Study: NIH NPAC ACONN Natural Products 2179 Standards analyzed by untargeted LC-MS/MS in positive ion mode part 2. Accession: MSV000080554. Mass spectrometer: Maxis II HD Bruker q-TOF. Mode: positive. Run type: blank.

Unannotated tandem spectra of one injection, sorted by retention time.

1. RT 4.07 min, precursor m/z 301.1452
301.143:100 269.014:3 245.077:6 235.057:8 223.944:9 207.018:11 205.041:10 140.004:9 138.988:7 120.959:8 107.074:9

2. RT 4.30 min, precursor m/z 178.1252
178.123:12 135.041:6 119.050:23 105.046:6 104.012:9 91.053:100

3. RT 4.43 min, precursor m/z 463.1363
371.101:3 359.035:2 356.071:4 355.070:13 303.022:3 301.062:3 300.064:12 299.062:70 297.084:9 285.011:7 284.027:2 283.031:17 281.051:12 268.000:3 267.000:7 227.030:10 226.997:2 226.043:17 225.044:100 224.065:5 223.064:43 207.032:5 167.058:9 91.057:8 73.046:6

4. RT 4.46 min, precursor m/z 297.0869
287.020:6 283.032:51 282.058:6 281.053:8 268.004:11 266.998:41 265.018:12 256.884:11 252.979:9 251.849:15 247.008:13 241.041:13 236.976:7 231.025:11 228.036:19 227.033:28 225.044:100 225.014:15 192.994:12 191.005:10 173.134:10 73.035:15

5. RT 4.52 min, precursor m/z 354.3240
354.324:16 336.337:8 332.317:13 331.304:67 330.825:14 314.294:15 313.289:33 291.085:9 286.267:8 276.872:12 261.230:10 227.910:8 198.879:10 181.144:14 173.135:11 169.952:9 167.127:14 155.093:12 152.954:12 149.095:18 147.080:8 145.068:9 135.083:16 131.090:18 115.056:12 113.025:15 107.051:13 99.062:23 97.034:21 95.017:23 93.041:25 83.083:8 79.020:100 77.004:11 75.992:9 75.019:11

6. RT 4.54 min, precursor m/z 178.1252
178.127:16 119.049:23 93.059:3 92.056:5 91.054:100

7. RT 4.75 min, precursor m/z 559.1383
559.135:100 359.065:1 303.061:1

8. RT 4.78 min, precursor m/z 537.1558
497.281:15 429.094:4 373.084:9 372.104:7 371.099:26 359.025:4 357.063:9 356.074:13 355.070:84 303.023:8 300.060:23 299.310:6 299.061:65 287.003:5 286.015:15 285.011:61 284.944:5 284.025:6 283.033:10 282.278:20 282.054:5 281.305:5 281.048:14 268.973:6 268.002:4 266.999:8 227.024:15 226.044:14 225.044:100 224.066:10 223.065:44 207.036:9 167.054:15 149.047:5 91.058:36 73.045:22

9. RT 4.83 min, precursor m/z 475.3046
475.299:6 420.243:4 419.235:24 419.179:2 364.179:11 363.173:97 308.112:4 307.109:51 252.052:10 251.047:100 250.992:3 175.016:3 153.066:4 148.096:3 147.116:2 91.053:2 77.036:3

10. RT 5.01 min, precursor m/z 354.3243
349.305:12 337.217:13 332.294:10 331.710:16 331.300:37 314.294:17 313.289:55 303.007:17 295.285:26 286.999:26 275.240:13 253.233:10 246.895:10 230.119:10 201.095:13 181.137:10 152.058:12 145.056:12 132.088:16 131.089:33 127.095:17 117.070:29 117.041:12 113.079:31 111.049:23 109.105:16 99.011:12 98.053:13 97.102:14 96.089:26 95.014:14 89.044:12 85.046:14 79.017:100 77.006:19 73.046:16

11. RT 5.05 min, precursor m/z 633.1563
633.154:100 359.064:1 358.068:1 357.066:1 301.062:1 287.010:1 227.043:1 226.045:1 225.051:1

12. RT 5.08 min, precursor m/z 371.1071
355.366:10 355.071:28 303.012:13 300.067:4 299.059:25 286.013:19 285.009:100 279.987:5 276.946:7 270.989:5 270.946:5 269.978:11 268.976:38 267.976:4 267.001:14 265.020:12 248.998:5 240.947:11 238.967:4 237.882:7 236.046:5 225.042:5 201.980:8 193.009:7 191.004:5 187.041:4 170.038:7 169.045:6 167.052:8 151.022:6 141.959:4 128.956:6 107.084:8 95.082:7 91.058:16 73.046:19

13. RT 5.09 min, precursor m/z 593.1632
526.539:19 447.096:10 433.300:14 357.077:11 356.071:23 355.073:66 353.269:20 328.335:12 311.320:10 310.314:100 303.024:12 302.810:12 299.066:17 286.988:14 286.004:84 283.033:15 279.214:31 277.255:17 271.994:15 240.100:12 239.098:36 225.047:22 223.070:19 206.980:11 203.145:13 184.816:38 178.134:28 178.114:17 171.020:12 167.055:53 150.045:14 149.048:12 141.015:17 91.056:13 81.067:18 73.044:47

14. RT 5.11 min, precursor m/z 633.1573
633.153:100 631.355:1 618.452:1 618.353:2 602.895:1 575.390:1 552.760:1 534.314:1 464.239:1 459.311:2 428.806:3 414.045:2 379.397:2 375.112:2 363.023:1 359.066:5 328.915:5 299.001:2 287.142:2 283.053:3 283.023:3 280.872:1 273.186:2 273.127:2 260.138:1 260.085:2 227.198:3 227.037:2 225.047:2 219.106:2 213.115:2 199.136:2 184.897:1 158.965:2 147.010:2 80.944:3

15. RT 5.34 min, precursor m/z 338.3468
338.343:100 322.324:14 321.316:24 303.307:8 297.341:11 251.245:13 237.195:8 233.228:8 198.238:9 191.180:9 181.161:12 170.156:13 158.078:9 156.111:8 153.171:10 149.131:14 142.123:11 135.117:41 133.103:7 130.832:10 128.108:7 125.096:19 121.102:17 114.088:16 113.097:7 111.117:18 107.088:16 100.112:20 97.063:13 95.086:11 88.075:7 86.061:8 85.100:8 83.084:20 81.070:17 71.085:8

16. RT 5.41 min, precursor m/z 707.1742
707.173:100 701.842:1 693.508:2 692.277:1 663.433:2 631.143:1 578.253:1 568.229:2 533.332:2 471.127:2 456.660:1 438.326:2 399.221:2 390.182:2 382.303:2 374.838:1 372.177:1 371.149:2 371.101:1 369.781:3 367.027:1 357.139:2 357.076:1 335.255:1 284.815:1 284.036:2 281.052:1 247.996:1 241.088:2 218.113:1 184.886:2 156.994:2 146.907:1 135.005:1 125.937:1 93.069:2

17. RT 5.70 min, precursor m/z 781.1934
781.191:100 431.090:1 374.104:1 373.101:1 361.029:1 359.066:1 358.069:1 357.068:1 356.073:1 355.072:1 303.059:1 302.061:1 301.062:2 300.067:1 299.064:1 288.009:1 287.007:1 285.007:1 227.042:1 226.045:1 225.045:2 223.066:1 167.055:1 91.058:1 73.047:1

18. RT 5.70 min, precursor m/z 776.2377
503.108:6 446.119:5 445.122:17 430.090:9 429.089:24 415.040:5 373.095:10 372.103:14 371.102:55 360.029:9 359.030:43 357.068:9 356.072:21 355.071:83 341.018:5 303.021:10 301.060:10 300.064:19 299.063:100 297.083:14 287.008:5 286.011:12 285.010:55 283.032:8 281.051:11 267.000:6 239.096:5 227.039:5 226.045:10 225.044:63 224.064:6 223.064:37 167.056:28 149.045:11 91.058:28 73.046:22

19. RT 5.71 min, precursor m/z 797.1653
797.162:100 743.263:6 715.987:4 686.999:4 618.965:7 607.903:8 587.562:8 575.713:4 559.508:6 557.106:5 469.310:5 459.178:6 443.141:5 437.190:5 402.959:6 388.988:4 386.291:5 353.810:6 335.293:4 328.959:7 309.013:8 253.947:7 243.125:6 239.148:5 234.897:4 227.203:9 204.972:8 169.082:6 166.133:6 156.989:7 140.075:6 127.147:6 125.022:6 111.076:7 107.968:5 91.058:6

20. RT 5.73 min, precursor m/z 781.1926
781.190:100 739.482:1 739.046:1 689.845:1 680.450:1 613.351:1 608.618:1 566.684:1 374.108:1 362.037:1 361.028:1 360.948:1 360.028:1 358.074:2 357.068:1 356.073:1 315.925:1 315.099:1 302.061:1 301.045:1 299.063:3 289.005:1 287.011:1 286.008:1 285.027:1 268.995:1 268.337:1 251.149:1 229.128:1 227.047:1 225.046:2 223.063:2 107.971:1 93.051:1 91.059:3 74.041:1

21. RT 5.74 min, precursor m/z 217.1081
217.106:100 199.051:9 135.925:5 112.911:12 94.936:4 94.901:9 80.947:11

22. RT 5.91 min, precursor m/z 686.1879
686.179:6 430.090:5 429.097:23 373.093:8 372.120:5 371.104:24 359.028:12 357.069:5 356.072:26 355.071:63 303.017:10 301.055:6 300.062:23 299.063:88 299.021:4 298.081:3 297.085:11 286.009:7 285.009:39 283.031:14 282.051:3 281.053:12 268.990:6 267.998:4 227.045:6 226.041:12 225.044:100 224.059:5 223.065:41 207.032:7 167.056:9 149.046:4 115.079:5 91.057:17 73.045:14 73.027:4

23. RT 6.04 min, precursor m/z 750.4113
712.390:2 711.384:28 710.388:34 709.385:100 695.369:4 694.348:5 693.352:14 677.331:2 653.314:2 471.158:2 331.146:3

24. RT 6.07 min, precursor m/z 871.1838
871.178:100 869.631:1 868.137:1 858.245:1 845.578:1 844.563:2 815.476:1 787.463:1 784.928:1 768.145:1 736.852:1 728.502:1 714.895:1 707.494:1 705.333:1 572.993:1 560.378:1 475.300:1 438.270:1 414.785:1 398.893:1 386.805:1 371.180:1 340.298:1 288.940:1 272.194:2 243.943:1 190.975:1 185.883:1 184.877:1 177.003:1 169.089:1 163.075:1 161.017:2 132.983:2 80.947:5

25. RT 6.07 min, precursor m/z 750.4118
712.383:4 711.385:27 710.389:38 709.386:100 695.349:4 694.354:4 693.354:15 487.180:2 333.068:2 331.148:4 271.081:2 147.116:3

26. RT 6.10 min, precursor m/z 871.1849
871.181:100 740.044:9 704.470:7 701.403:9 618.420:16 553.398:9 515.056:7 463.828:12 460.781:9 441.352:7 437.193:8 428.736:9 417.318:12 404.736:11 391.228:7 387.195:7 376.940:7 365.978:11 363.244:8 360.214:8 353.190:9 302.826:10 301.055:11 298.870:7 284.818:8 277.163:7 258.003:7 242.849:12 234.959:9 229.049:8 228.958:8 226.952:12 202.118:8 197.183:9 175.950:8 164.924:8

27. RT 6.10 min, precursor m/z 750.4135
712.386:3 711.383:32 710.387:37 709.385:100 695.358:4 694.355:4 693.351:14 653.323:3 487.189:2 387.214:2 333.063:4

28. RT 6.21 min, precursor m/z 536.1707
536.175:7 503.111:16 490.818:5 426.807:8 416.042:11 415.040:21 381.803:10 362.984:6 359.023:9 344.979:26 336.801:5 325.807:6 318.803:5 309.821:5 301.063:6 300.063:25 299.302:8 299.059:100 283.026:28 282.280:42 282.021:6 281.291:7 281.054:33 267.000:12 265.018:13 240.101:6 239.095:12 226.893:7 225.048:16 223.066:7 167.057:64 149.047:29 147.071:5 109.066:8 91.057:28 73.046:22

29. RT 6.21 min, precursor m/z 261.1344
261.132:100 256.893:2 249.767:2 246.906:2 237.994:3 230.863:1 228.870:2 227.856:3 219.178:2 210.884:3 203.143:4 194.009:6 177.009:4 175.999:4 174.073:3 172.085:2 170.997:10 161.099:8 152.986:10 133.973:1 133.064:8 118.969:3 107.049:4 105.070:2 105.035:2 92.948:7

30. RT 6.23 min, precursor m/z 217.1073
211.033:71 159.080:41 151.944:40 135.929:30 134.924:39 128.965:48 99.094:48 90.978:100 90.047:36 80.935:48

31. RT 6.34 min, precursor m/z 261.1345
261.134:100 256.886:2 253.920:2 238.879:3 238.004:6 228.891:2 217.076:2 210.880:11 205.126:4 200.059:2 195.010:2 192.880:3 190.978:3 189.005:4 186.094:3 178.193:1 175.842:3 170.997:9 169.920:4 163.991:3 163.117:4 162.978:3 162.062:6 161.101:2 154.956:3 147.085:2 146.071:8 133.974:6 133.085:2 126.967:3 122.916:2 117.071:2 115.969:4 105.033:7 94.945:2 92.947:4

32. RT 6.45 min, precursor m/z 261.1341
261.130:100 237.086:4 228.901:6 215.887:5 213.877:3 210.893:9 205.049:5 203.101:4 200.074:3 194.012:7 178.989:7 177.084:4 174.178:6 172.987:3 171.116:4 170.996:15 164.969:5 164.081:4 161.094:4 155.061:4 149.061:8 147.123:3 147.090:5 143.089:3 133.066:5 128.062:12 124.070:3 121.066:5 119.052:4 116.974:10 115.965:5 107.052:4 105.072:5 95.082:7 92.949:18 79.055:4

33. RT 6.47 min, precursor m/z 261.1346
261.132:100 257.898:3 256.890:7 245.155:3 239.000:3 234.039:2 228.896:6 216.150:2 215.892:3 210.979:2 200.064:3 192.872:2 181.995:3 179.112:2 178.127:3 176.140:2 170.995:11 164.104:3 161.114:5 161.095:2 158.071:3 155.086:3 155.064:5 152.990:3 152.953:3 149.057:3 148.069:5 136.089:2 133.064:2 128.060:2 123.044:2 122.942:4 116.976:2 115.961:3 105.074:9 105.035:3

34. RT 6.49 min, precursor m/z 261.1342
261.130:100 246.907:6 238.001:2 234.943:3 233.902:6 228.895:17 220.883:4 219.125:4 210.884:5 206.127:5 205.122:9 202.869:2 194.009:6 192.889:3 182.906:3 173.079:4 172.008:3 170.997:19 161.095:8 153.091:2 147.079:3 137.062:3 133.065:4 132.954:4 131.086:3 131.047:4 128.067:4 124.965:1 121.069:4 117.060:4 110.956:6 105.034:3 74.939:5

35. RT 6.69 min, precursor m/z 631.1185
631.119:100 629.119:1 626.575:1 623.856:1 584.445:1 573.464:1 558.806:1 437.183:1 400.277:1 348.913:1 343.032:1 328.009:1 326.873:2 323.084:1 319.956:1 310.048:1 290.976:1 280.909:1 268.816:1 260.945:1 256.992:1 226.951:2 216.918:1 204.919:1 199.175:1 189.170:1 173.083:1 168.063:1 163.998:1 163.139:1 158.961:1 136.010:1 133.996:1 90.975:1 80.940:1

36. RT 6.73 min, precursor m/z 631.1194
631.118:100 627.740:12 611.837:13 609.065:12 585.451:20 585.393:14 559.249:19 517.370:13 514.411:11 453.799:13 426.290:11 370.189:11 361.019:23 335.354:11 315.153:12 294.999:11 289.933:13 284.995:12 270.977:11 255.226:15 255.007:13 249.146:12 227.135:20 226.954:41 219.185:14 203.129:14 184.896:22 172.020:11 162.997:13 158.965:16 156.989:17 133.086:13 132.985:16 113.024:14 90.978:66 89.966:13

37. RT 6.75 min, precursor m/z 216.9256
174.077:81 160.033:32 152.942:100 138.875:54 82.943:31 80.947:57

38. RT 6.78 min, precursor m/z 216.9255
119.055:100 115.965:61 112.923:88 94.904:33 80.946:68

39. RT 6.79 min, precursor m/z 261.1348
245.153:46 244.126:21 238.880:15 237.999:35 233.891:23 228.896:100 227.141:27 220.872:16 215.875:34 215.124:14 210.884:18 189.091:20 188.998:20 187.078:20 179.102:12 174.073:27 172.995:19 170.992:23 163.978:21 161.971:22 155.061:30 149.010:16 148.109:21 146.082:17 145.099:15 136.057:15 133.066:22 132.053:20 125.940:36 125.092:30 124.966:18 116.970:21 108.058:17 90.972:34 79.019:59

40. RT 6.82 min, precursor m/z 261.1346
261.132:100 256.881:9 238.877:7 238.848:3 233.905:3 228.889:5 220.876:6 218.072:4 194.006:4 193.122:4 189.009:3 178.991:4 174.073:5 172.994:5 172.011:3 170.991:10 170.957:3 164.971:3 164.072:5 154.956:4 153.961:3 152.982:4 146.064:4 145.062:4 140.982:3 133.064:4 131.086:4 128.067:3 121.062:3 117.073:4 116.975:9 115.962:3 110.958:3 105.033:4 94.952:4 92.948:3
